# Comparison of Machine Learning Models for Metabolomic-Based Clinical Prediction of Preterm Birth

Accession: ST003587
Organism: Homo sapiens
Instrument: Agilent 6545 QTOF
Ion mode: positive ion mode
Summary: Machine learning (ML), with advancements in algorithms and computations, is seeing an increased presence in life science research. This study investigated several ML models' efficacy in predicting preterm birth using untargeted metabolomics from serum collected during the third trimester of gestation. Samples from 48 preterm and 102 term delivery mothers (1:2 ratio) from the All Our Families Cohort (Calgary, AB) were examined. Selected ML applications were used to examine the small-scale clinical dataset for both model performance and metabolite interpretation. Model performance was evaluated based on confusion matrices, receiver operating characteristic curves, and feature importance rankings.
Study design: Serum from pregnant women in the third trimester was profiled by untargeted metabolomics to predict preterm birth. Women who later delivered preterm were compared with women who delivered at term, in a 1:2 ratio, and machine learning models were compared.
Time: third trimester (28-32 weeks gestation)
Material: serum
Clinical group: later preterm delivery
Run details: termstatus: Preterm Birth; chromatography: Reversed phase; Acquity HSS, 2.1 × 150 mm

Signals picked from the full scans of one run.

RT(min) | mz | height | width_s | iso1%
2.91 | 88.509 | 5.3e2 | 47 | -
2.92 | 84.959 | 2.7e3 | 116 | -
2.92 | 68.993 | 1.4e3 | 110 | -
2.92 | 200.071 | 9.3e2 | 4 | -
2.92 | 212.128 | 6.6e2 | 11 | -
2.92 | 319.139 | 1.6e3 | 5 | -
2.92 | 302.147 | 1.2e3 | 6 | -
2.92 | 152.107 | 5.9e2 | 4 | -
2.92 | 342.155 | 5.2e2 | 4 | -
2.93 | 244.154 | 1.5e3 | 3 | -
2.93 | 229.104 | 2.6e3 | 32 | -
2.94 | 155.068 | 5.7e2 | 12 | -
2.94 | 164.068 | 1.1e3 | 6 | -
2.94 | 209.078 | 1.0e3 | 5 | -
2.95 | 102.091 | 2.8e3 | 4 | -
2.95 | 133.051 | 5.7e2 | 5 | -
2.97 | 107.541 | 1.1e3 | 4 | -
2.97 | 212.149 | 6.2e2 | 6 | -
2.97 | 172.133 | 5.9e2 | 5 | -
2.97 | 279.074 | 3.7e3 | 4 | 12
2.97 | 117.039 | 3.6e3 | 5 | -
2.97 | 219.053 | 1.9e3 | 4 | -
2.97 | 233.078 | 7.8e2 | 5 | -
2.97 | 87.028 | 7.1e2 | 3 | -
2.98 | 181.047 | 3.4e3 | 7 | -
2.98 | 116.070 | 1.8e3 | 6 | -
2.98 | 188.032 | 7.7e2 | 6 | -
2.98 | 390.656 | 5.4e2 | 4 | -
2.98 | 264.613 | 1.9e3 | 4 | -
2.98 | 203.139 | 8.7e2 | 4 | -
2.99 | 138.053 | 2.1e3 | 7 | -
2.99 | 125.107 | 2.0e3 | 5 | -
2.99 | 220.117 | 1.0e3 | 4 | -
2.99 | 108.080 | 6.5e2 | 5 | -
3.00 | 379.710 | 2.9e3 | 3 | 37
3.00 | 265.115 | 5.3e2 | 4 | -
3.00 | 273.094 | 1.4e3 | 6 | -
3.00 | 206.139 | 6.7e2 | 4 | -
3.01 | 242.100 | 1.3e3 | 5 | -
3.02 | 395.177 | 1.1e3 | 4 | -
3.02 | 253.066 | 2.0e3 | 5 | -
3.02 | 437.311 | 1.1e3 | 3 | -
3.03 | 245.099 | 2.8e3 | 4 | 11
3.03 | 207.024 | 1.6e3 | 4 | -
3.03 | 223.107 | 8.5e2 | 4 | -
3.03 | 81.520 | 4.0e3 | 201 | -
3.03 | 182.080 | 2.6e3 | 8 | -
3.03 | 380.094 | 2.1e3 | 4 | 14
3.03 | 180.063 | 1.6e3 | 10 | -
3.03 | 337.172 | 9.1e2 | 10 | -
3.03 | 147.031 | 6.7e2 | 4 | -
3.03 | 218.138 | 6.1e2 | 4 | -
3.03 | 214.143 | 5.9e2 | 4 | -
3.03 | 309.141 | 5.8e2 | 4 | -
3.03 | 249.064 | 5.6e2 | 5 | -
3.04 | 121.520 | 1.8e3 | 4 | -
3.04 | 305.120 | 1.4e3 | 5 | -
3.04 | 289.125 | 9.6e2 | 5 | -
3.04 | 249.159 | 7.2e2 | 5 | -
3.04 | 111.044 | 6.0e2 | 4 | -
3.05 | 232.154 | 1.9e3 | 5 | -
3.05 | 226.105 | 2.0e3 | 5 | -
3.05 | 173.078 | 1.4e3 | 4 | -
3.05 | 146.118 | 6.5e2 | 4 | -
3.06 | 211.144 | 1.1e3 | 5 | -
3.06 | 572.340 | 5.3e2 | 5 | -
3.06 | 238.106 | 1.3e3 | 4 | -
3.06 | 167.067 | 1.3e3 | 5 | -
3.06 | 192.063 | 8.3e2 | 6 | -
3.07 | 254.099 | 5.6e2 | 6 | -
3.08 | 257.149 | 1.2e3 | 5 | -
3.08 | 140.068 | 3.4e3 | 9 | -
3.08 | 257.099 | 2.0e3 | 7 | 15
3.08 | 163.034 | 8.4e2 | 7 | -
3.08 | 293.147 | 6.8e2 | 4 | -
3.09 | 229.068 | 3.4e3 | 4 | 10
3.09 | 183.073 | 1.5e3 | 3 | -
3.09 | 215.089 | 1.2e3 | 4 | -
3.09 | 271.041 | 9.9e2 | 3 | -
3.09 | 279.131 | 1.5e3 | 9 | -
3.09 | 190.047 | 9.4e2 | 4 | -
3.09 | 176.073 | 7.5e2 | 5 | -
3.09 | 95.086 | 7.2e2 | 4 | -
3.09 | 212.092 | 5.4e2 | 4 | -
3.09 | 156.037 | 5.2e2 | 4 | -
3.10 | 239.088 | 2.0e3 | 3 | -
3.10 | 130.527 | 1.1e3 | 4 | -
3.10 | 144.102 | 7.2e2 | 5 | -
3.10 | 151.040 | 5.5e2 | 4 | -
3.11 | 201.073 | 2.1e3 | 6 | -
3.11 | 169.097 | 8.4e2 | 4 | -
3.11 | 259.115 | 8.3e2 | 6 | -
3.12 | 275.991 | 7.8e2 | 6 | -
3.13 | 244.190 | 5.8e2 | 4 | -
3.14 | 263.080 | 9.2e2 | 4 | -
3.14 | 129.554 | 5.8e2 | 4 | -
3.14 | 155.065 | 5.8e2 | 4 | -
3.14 | 253.152 | 1.1e3 | 3 | -
3.14 | 106.515 | 7.6e2 | 4 | -
3.14 | 320.165 | 6.0e2 | 15 | -
3.15 | 193.045 | 5.6e2 | 5 | -
3.15 | 107.541 | 2.0e3 | 5 | -
3.15 | 124.076 | 6.5e2 | 6 | -
3.16 | 87.028 | 1.1e3 | 5 | -
3.16 | 133.051 | 8.8e2 | 4 | -
3.16 | 205.045 | 6.4e2 | 5 | -
3.16 | 224.089 | 1.9e3 | 8 | -
3.17 | 183.064 | 4.2e3 | 6 | -
3.17 | 319.162 | 2.8e3 | 17 | -
3.17 | 97.065 | 6.0e2 | 6 | -
3.18 | 471.230 | 7.6e2 | 4 | -
3.18 | 237.655 | 7.4e2 | 4 | -
3.18 | 225.122 | 6.1e2 | 4 | -
3.18 | 144.081 | 5.6e2 | 6 | -
3.18 | 332.206 | 5.8e2 | 3 | -
3.19 | 207.024 | 2.1e3 | 5 | -
3.19 | 178.123 | 5.3e2 | 8 | -
3.20 | 149.057 | 5.1e2 | 5 | -
3.20 | 168.100 | 6.0e2 | 14 | -
3.21 | 258.206 | 3.7e3 | 6 | 15
3.21 | 193.084 | 1.3e3 | 4 | -
3.21 | 146.118 | 1.1e3 | 4 | -
3.21 | 176.128 | 7.0e2 | 4 | -
3.21 | 100.112 | 6.9e2 | 7 | -
3.21 | 247.115 | 6.0e2 | 4 | -
3.21 | 126.091 | 8.1e2 | 3 | -
3.23 | 208.095 | 2.4e3 | 11 | -
3.24 | 209.126 | 2.1e3 | 3 | 18
3.24 | 247.127 | 7.9e2 | 4 | -
3.24 | 91.504 | 5.2e2 | 41 | -
3.25 | 143.070 | 1.8e3 | 4 | -
3.25 | 110.059 | 9.6e2 | 4 | -
3.25 | 165.052 | 8.0e2 | 6 | -
3.25 | 116.026 | 1.3e3 | 5 | -
3.25 | 141.536 | 6.9e2 | 4 | -
3.26 | 214.143 | 1.4e3 | 4 | -
3.26 | 249.064 | 6.5e2 | 3 | -
3.26 | 222.145 | 5.6e2 | 6 | -
3.27 | 175.034 | 1.4e3 | 4 | -
3.27 | 165.112 | 1.4e3 | 3 | -
3.27 | 237.083 | 9.2e2 | 3 | -
3.27 | 105.526 | 8.4e2 | 4 | -
3.27 | 335.157 | 7.4e2 | 9 | -
3.27 | 966.337 | 5.8e2 | 3 | -
3.27 | 113.060 | 5.7e2 | 5 | -
3.27 | 472.682 | 5.1e2 | 4 | -
3.27 | 257.099 | 2.4e3 | 5 | -
3.27 | 140.107 | 2.3e3 | 3 | -
3.27 | 276.143 | 1.4e3 | 4 | -
3.27 | 283.165 | 1.2e3 | 11 | -
3.27 | 221.090 | 7.8e2 | 5 | -
3.27 | 164.068 | 7.2e2 | 7 | -
3.28 | 491.655 | 1.5e3 | 4 | 32
3.28 | 244.128 | 8.9e2 | 4 | -
3.28 | 113.541 | 6.6e2 | 4 | -
3.29 | 220.146 | 1.2e3 | 4 | -
3.29 | 111.080 | 7.8e2 | 11 | -
3.29 | 153.052 | 7.0e2 | 4 | -
3.29 | 196.095 | 6.9e2 | 25 | -
3.30 | 70.012 | 3.5e3 | 175 | -
3.30 | 189.075 | 1.4e3 | 4 | -
3.30 | 185.115 | 1.9e3 | 3 | -
3.30 | 309.180 | 9.0e2 | 4 | -
3.30 | 243.119 | 7.7e2 | 6 | -
3.31 | 276.180 | 2.1e3 | 4 | -
3.31 | 250.105 | 1.5e3 | 4 | -
3.31 | 194.079 | 1.1e3 | 4 | -
3.31 | 209.078 | 2.6e3 | 5 | -
3.31 | 213.073 | 1.9e3 | 6 | -
3.31 | 232.154 | 5.9e2 | 4 | -
3.32 | 191.092 | 1.4e3 | 4 | -
3.32 | 152.107 | 1.1e3 | 3 | -
3.32 | 272.135 | 7.3e2 | 4 | -
3.32 | 192.099 | 2.7e3 | 3 | 11
3.32 | 170.118 | 1.4e3 | 4 | -
3.32 | 222.112 | 6.7e2 | 8 | -
3.33 | 268.116 | 3.4e3 | 10 | -
3.33 | 243.083 | 3.0e3 | 6 | -
3.33 | 187.076 | 6.8e2 | 2 | -
3.34 | 582.298 | 4.1e3 | 3 | 22
3.34 | 225.073 | 2.2e3 | 7 | -
3.34 | 197.128 | 6.0e2 | 3 | -
3.34 | 273.131 | 5.7e2 | 5 | -
3.34 | 351.151 | 9.2e2 | 7 | -
3.34 | 280.128 | 7.1e2 | 3 | -
3.35 | 542.293 | 2.8e3 | 3 | 24
3.35 | 195.074 | 1.6e3 | 4 | -
3.35 | 289.125 | 7.7e2 | 6 | -
3.35 | 121.539 | 1.5e3 | 4 | -
3.36 | 167.997 | 1.9e3 | 4 | -
3.36 | 171.063 | 1.8e3 | 4 | -
3.36 | 228.124 | 1.2e3 | 3 | -
3.36 | 357.088 | 1.0e3 | 3 | -
3.36 | 329.090 | 8.3e2 | 2 | -
3.36 | 293.090 | 8.3e2 | 4 | -
3.36 | 201.043 | 7.7e2 | 4 | -
3.36 | 133.047 | 7.1e2 | 4 | -
3.36 | 57.069 | 6.8e2 | 3 | -
3.36 | 180.101 | 5.7e2 | 5 | -
3.36 | 264.039 | 5.4e2 | 4 | -
